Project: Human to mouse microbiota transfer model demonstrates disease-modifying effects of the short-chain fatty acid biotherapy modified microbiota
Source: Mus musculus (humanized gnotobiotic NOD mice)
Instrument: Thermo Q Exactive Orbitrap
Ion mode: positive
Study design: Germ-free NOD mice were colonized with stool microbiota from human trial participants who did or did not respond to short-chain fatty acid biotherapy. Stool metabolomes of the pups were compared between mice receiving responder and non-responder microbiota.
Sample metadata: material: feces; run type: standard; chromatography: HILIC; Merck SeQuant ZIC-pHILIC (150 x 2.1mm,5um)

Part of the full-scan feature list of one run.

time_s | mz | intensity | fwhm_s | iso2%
1274 | 340.2039 | 1.2e5 | 11 | -
1274 | 167.0133 | 8.6e4 | 16 | -
1275 | 212.1230 | 1.0e5 | 30 | -
1277 | 111.0394 | 1.6e5 | 9 | -
1280 | 340.3160 | 9.9e4 | 24 | -
1281 | 100.1119 | 2.7e5 | 5 | -
1281 | 340.2944 | 1.1e5 | 8 | -
1282 | 142.1172 | 1.3e5 | 93 | -
1282 | 212.0680 | 9.5e4 | 8 | -
1284 | 212.1331 | 1.6e5 | 5 | -
1284 | 147.1689 | 1.1e5 | 81 | -
1284 | 212.0547 | 8.8e4 | 8 | -
1284 | 101.1075 | 9.5e4 | 55 | -
1285 | 340.7186 | 8.1e4 | 13 | -
1287 | 212.0789 | 1.8e5 | 42 | -
1288 | 212.9866 | 1.1e5 | 145 | -
1288 | 474.8053 | 8.1e4 | 71 | -
1289 | 171.9598 | 2.9e5 | 387 | -
1289 | 100.1120 | 2.8e5 | 15 | -
1289 | 341.0032 | 1.6e5 | 109 | -
1289 | 133.0974 | 1.5e5 | 153 | -
1292 | 263.9110 | 2.1e5 | 318 | -
1292 | 155.9823 | 2.1e5 | 396 | -
1292 | 212.0623 | 1.2e5 | 12 | -
1295 | 304.9377 | 3.0e5 | 257 | -
1296 | 300.9663 | 1.1e5 | 218 | -
1298 | 125.0381 | 4.1e5 | 653 | -
1298 | 256.9761 | 1.1e5 | 141 | -
1298 | 239.9646 | 1.0e5 | 273 | -
1299 | 212.1346 | 1.0e5 | 10 | -
1299 | 702.4969 | 1.0e5 | 23 | -
1300 | 220.9200 | 2.3e5 | 411 | -
1300 | 197.0092 | 1.9e5 | 206 | -
1300 | 212.1122 | 1.7e5 | 39 | -
1300 | 165.0682 | 7.5e4 | 58 | -
1304 | 100.1120 | 2.4e5 | 63 | -
1304 | 195.9753 | 1.3e5 | 123 | -
1304 | 143.0489 | 1.1e5 | 259 | -
1304 | 405.8833 | 7.4e4 | 81 | -
1305 | 212.1300 | 1.8e5 | 14 | -
1305 | 212.0680 | 1.1e5 | 19 | -
1306 | 157.0289 | 3.4e5 | 328 | -
1308 | 166.0461 | 1.1e5 | 36 | -
1309 | 102.0340 | 4.0e5 | 4 | -
1309 | 111.0394 | 1.8e5 | 13 | -
1309 | 340.1909 | 7.4e4 | 15 | -
1311 | 212.0547 | 9.2e4 | 9 | -
1314 | 304.9021 | 7.6e4 | 119 | -
1316 | 403.8512 | 7.4e4 | 91 | -
1321 | 212.0616 | 1.2e5 | 21 | -
1324 | 212.1346 | 9.8e4 | 14 | -
1328 | 212.0788 | 1.7e5 | 7 | -
1330 | 212.1297 | 1.7e5 | 5 | -
1331 | 122.5474 | 2.1e5 | 10 | -
1331 | 111.0394 | 2.0e5 | 4 | -
1334 | 212.0624 | 1.2e5 | 4 | -
1336 | 142.0520 | 9.0e4 | 68 | -
1346 | 212.0790 | 1.8e5 | 18 | -
1346 | 212.1384 | 8.2e4 | 15 | -
1349 | 212.1294 | 2.2e5 | 8 | -
1349 | 212.0562 | 1.7e5 | 7 | -
1353 | 89.0711 | 3.5e5 | 5 | -
1357 | 212.1348 | 1.3e5 | 9 | -
1363 | 212.1232 | 1.3e5 | 8 | -
1365 | 212.0562 | 2.2e5 | 9 | -
1368 | 212.1299 | 2.5e5 | 4 | -
1368 | 212.0678 | 1.9e5 | 4 | -
1370 | 344.9556 | 1.1e5 | 292 | -
1376 | 212.0790 | 2.2e5 | 25 | -
1376 | 100.1121 | 1.6e5 | 76 | -
1380 | 142.9484 | 7.4e4 | 63 | -
1382 | 212.1362 | 8.2e4 | 20 | -
1385 | 212.0612 | 1.5e5 | 16 | -
1388 | 89.0711 | 3.0e5 | 25 | -
1390 | 212.1292 | 2.0e5 | 6 | -
1396 | 102.0340 | 3.4e5 | 6 | -
1396 | 111.0394 | 3.1e5 | 4 | -
1396 | 122.5474 | 2.3e5 | 9 | -
1396 | 90.5260 | 1.3e5 | 5 | -
1402 | 212.1124 | 2.1e5 | 9 | -
1402 | 212.1344 | 1.2e5 | 5 | -
1402 | 212.1757 | 7.6e4 | 15 | -
1407 | 89.0711 | 3.2e5 | 40 | -
1408 | 212.0161 | 8.9e4 | 21 | -
1412 | 125.9865 | 1.3e5 | 280 | -
1413 | 175.1195 | 1.7e5 | 40 | -
1422 | 212.1231 | 2.4e5 | 7 | -
1424 | 212.0617 | 2.6e5 | 7 | -
1424 | 212.0109 | 8.6e4 | 15 | -
1430 | 212.0567 | 2.8e5 | 17 | -
1431 | 212.1289 | 3.2e5 | 22 | -
1435 | 212.1124 | 3.3e5 | 6 | -
1435 | 212.1392 | 8.7e4 | 12 | -
1435 | 212.0184 | 7.6e4 | 17 | -
1447 | 212.0614 | 3.3e5 | 10 | -
1447 | 99.9707 | 1.4e5 | 77 | -
1449 | 88.0755 | 1.5e5 | 8 | -
1450 | 102.0340 | 2.2e5 | 6 | -
1450 | 111.0393 | 2.2e5 | 5 | -
1450 | 122.5474 | 1.4e5 | 5 | -
1450 | 90.5260 | 7.7e4 | 33 | -
1452 | 89.0711 | 2.7e5 | 22 | -
1453 | 212.0145 | 1.1e5 | 13 | -
1455 | 100.1121 | 1.2e5 | 22 | -
1456 | 240.9985 | 8.9e4 | 265 | -
1456 | 212.1716 | 7.8e4 | 13 | -
1456 | 123.0441 | 7.8e4 | 6 | -
1460 | 212.1231 | 2.9e5 | 21 | -
1465 | 99.9707 | 1.2e5 | 23 | -
1468 | 89.0711 | 2.8e5 | 46 | -
1472 | 212.1813 | 1.2e5 | 16 | -
1473 | 100.1121 | 1.2e5 | 48 | -
1474 | 212.0624 | 3.1e5 | 29 | -
1476 | 212.1337 | 2.7e5 | 9 | -
1477 | 212.0088 | 7.9e4 | 20 | -
1479 | 212.0518 | 7.5e4 | 10 | -
1481 | 212.1764 | 1.4e5 | 19 | -
1484 | 98.9948 | 1.4e5 | 249 | -
1485 | 212.1123 | 3.9e5 | 28 | -
1485 | 212.1400 | 8.2e4 | 8 | -
1490 | 222.8847 | 9.7e4 | 21 | -
1490 | 212.0193 | 9.1e4 | 16 | -
1492 | 154.9481 | 1.8e5 | 399 | -
1492 | 212.1820 | 8.7e4 | 5 | -
1503 | 212.0529 | 1.9e5 | 6 | -
1505 | 212.1286 | 2.8e5 | 10 | -
1505 | 240.1427 | 1.6e5 | 147 | -
1506 | 88.0756 | 1.6e5 | 55 | -
1508 | 212.0093 | 8.6e4 | 10 | -
1509 | 102.0341 | 2.6e5 | 5 | -
1510 | 98.9948 | 1.5e5 | 138 | -
1511 | 88.0754 | 1.6e5 | 5 | -
1514 | 89.0711 | 2.7e5 | 44 | -
1514 | 212.0512 | 1.8e5 | 5 | -
1515 | 212.1232 | 2.9e5 | 33 | -
1517 | 88.0756 | 1.4e5 | 5 | -
1519 | 212.0185 | 1.1e5 | 31 | -
1521 | 101.9844 | 1.6e5 | 330 | -
1521 | 212.1780 | 1.5e5 | 28 | -
1521 | 122.5474 | 1.3e5 | 8 | -
1523 | 102.0340 | 2.4e5 | 6 | -
1523 | 111.0394 | 2.1e5 | 5 | -
1523 | 90.5260 | 1.5e5 | 5 | -
1523 | 99.5313 | 1.1e5 | 5 | -
1525 | 100.1122 | 1.2e5 | 40 | -
1530 | 212.0508 | 8.1e4 | 11 | -
1531 | 412.8301 | 7.8e4 | 11 | -
1536 | 114.9556 | 1.2e5 | 54 | -
1538 | 212.0519 | 1.4e5 | 5 | -
1538 | 212.0091 | 9.8e4 | 17 | -
1539 | 88.0756 | 1.6e5 | 33 | -
1540 | 212.0204 | 9.1e4 | 13 | -
1542 | 212.1756 | 1.5e5 | 14 | -
1545 | 256.1659 | 1.7e5 | 184 | -
1545 | 117.9814 | 1.1e5 | 94 | -
1548 | 212.1350 | 3.3e5 | 29 | -
1548 | 321.9396 | 1.9e5 | 149 | -
1551 | 212.1710 | 9.9e4 | 14 | -
1554 | 101.9843 | 1.5e5 | 99 | -
1554 | 307.2127 | 1.1e5 | 35 | -
1555 | 212.1405 | 7.7e4 | 6 | -
1555 | 380.8349 | 7.5e4 | 81 | -
1556 | 212.0098 | 1.2e5 | 25 | -
1556 | 173.9929 | 8.6e4 | 55 | -
1557 | 103.0867 | 1.6e5 | 14 | -
1560 | 102.0340 | 2.2e5 | 5 | -
1560 | 412.8294 | 7.5e4 | 7 | -
1561 | 88.0757 | 1.7e5 | 15 | -
1561 | 212.1758 | 1.6e5 | 7 | -
1563 | 240.8944 | 1.1e5 | 74 | -
1564 | 148.9438 | 9.8e4 | 137 | -
1565 | 212.1400 | 8.6e4 | 6 | -
1565 | 172.9589 | 7.7e4 | 26 | -
1566 | 212.0588 | 2.8e5 | 3 | -
1566 | 100.1122 | 9.3e4 | 22 | -
1567 | 212.1232 | 3.5e5 | 50 | -
1569 | 277.9504 | 1.2e5 | 120 | -
1572 | 281.9216 | 2.4e5 | 411 | -
1573 | 212.0539 | 2.6e5 | 5 | -
1574 | 100.0245 | 3.1e5 | 151 | -
1574 | 98.0714 | 8.1e4 | 8 | -
1577 | 212.0618 | 4.0e5 | 17 | -
1577 | 212.1353 | 2.1e5 | 14 | -
1578 | 166.0461 | 1.3e5 | 30 | -
1578 | 212.1810 | 1.2e5 | 16 | -
1578 | 100.1120 | 1.0e5 | 9 | -
1579 | 204.9012 | 1.4e5 | 103 | -
1580 | 100.1120 | 1.1e5 | 4 | -
1582 | 212.0149 | 1.4e5 | 25 | -
1584 | 303.9292 | 2.0e5 | 154 | -
1585 | 280.8873 | 1.6e5 | 140 | -
1587 | 212.0196 | 8.3e4 | 8 | -
1593 | 212.1393 | 1.1e5 | 14 | -
1597 | 170.9260 | 2.2e5 | 269 | -
1598 | 428.7965 | 1.1e5 | 29 | -
1600 | 215.9499 | 1.5e5 | 172 | -
1600 | 102.0221 | 8.0e4 | 74 | -
1601 | 212.1822 | 9.7e4 | 26 | -
1602 | 212.0568 | 3.7e5 | 8 | -
1602 | 362.8237 | 1.4e5 | 124 | -
